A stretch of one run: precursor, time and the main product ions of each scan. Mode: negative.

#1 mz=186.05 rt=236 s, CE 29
166.93;1000, 167.95;561, 146.96;520, 147.91;411, 123.91;378,
165.98;370, 124.97;297, 140.94;258, 90.83;194, 91.66;194,
115.92;155, 148.88;147, 121.85;133, 92.84;131, 154.97;130,
90.09;91, 146.01;88, 141.89;87, 110.73;87, 122.84;87,
121.01;81, 116.75;78, 135.87;69, 139.77;66, 88.85;65,
153.96;65, 165.02;62, 186.06;61

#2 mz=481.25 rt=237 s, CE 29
449.23;1000, 307.05;136, 275.04;134, 450.20;108, 172.98;65,
231.11;50, 177.08;32, 177.95;29

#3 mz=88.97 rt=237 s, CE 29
88.71;1000, 70.88;1

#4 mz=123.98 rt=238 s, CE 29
61.76;1000, 123.89;991, 79.57;845, 104.85;123, 90.67;73,
59.74;55, 105.85;43, 96.83;36, 92.65;31, 103.81;27

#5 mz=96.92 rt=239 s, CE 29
96.75;1000, 52.76;32

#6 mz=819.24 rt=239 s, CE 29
517.23;1000, 787.32;269, 775.46;141, 301.22;96, 696.24;56,
337.23;43, 257.19;40, 743.33;29, 747.38;21, 518.27;21

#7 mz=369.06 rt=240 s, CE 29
178.83;1000, 142.83;144, 160.83;141, 112.72;101, 118.88;99,
130.98;41

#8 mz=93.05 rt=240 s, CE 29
92.83;1000, 91.89;113

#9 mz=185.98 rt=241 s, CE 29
166.97;1000, 166.03;440, 168.08;432, 148.01;428, 146.96;393,
124.00;372, 140.85;307, 124.93;236, 92.84;225, 91.74;203,
146.18;168, 115.72;155, 90.86;154, 122.98;131, 121.94;129,
149.04;113, 153.97;97, 116.77;94, 141.81;87, 186.04;85,
120.89;77, 154.90;72, 134.97;71, 89.80;57, 165.28;57,
110.15;56, 140.11;55, 136.02;53

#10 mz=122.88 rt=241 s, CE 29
122.84;1000, 77.80;34, 103.79;25, 90.75;21, 59.79;15,
58.68;13, 79.85;12, 61.06;11, 89.94;8

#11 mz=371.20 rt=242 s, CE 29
160.94;1000, 209.08;236, 112.85;113, 158.92;109, 143.01;60

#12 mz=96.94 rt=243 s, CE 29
96.70;1000, 52.75;28

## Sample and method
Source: Nicotiana tabacum
Run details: material: leaf; strain: White Burley; method: LC-MS negative ion mode, Thermo LTQ
Project: M-CMV infected Nicotiana tabacum
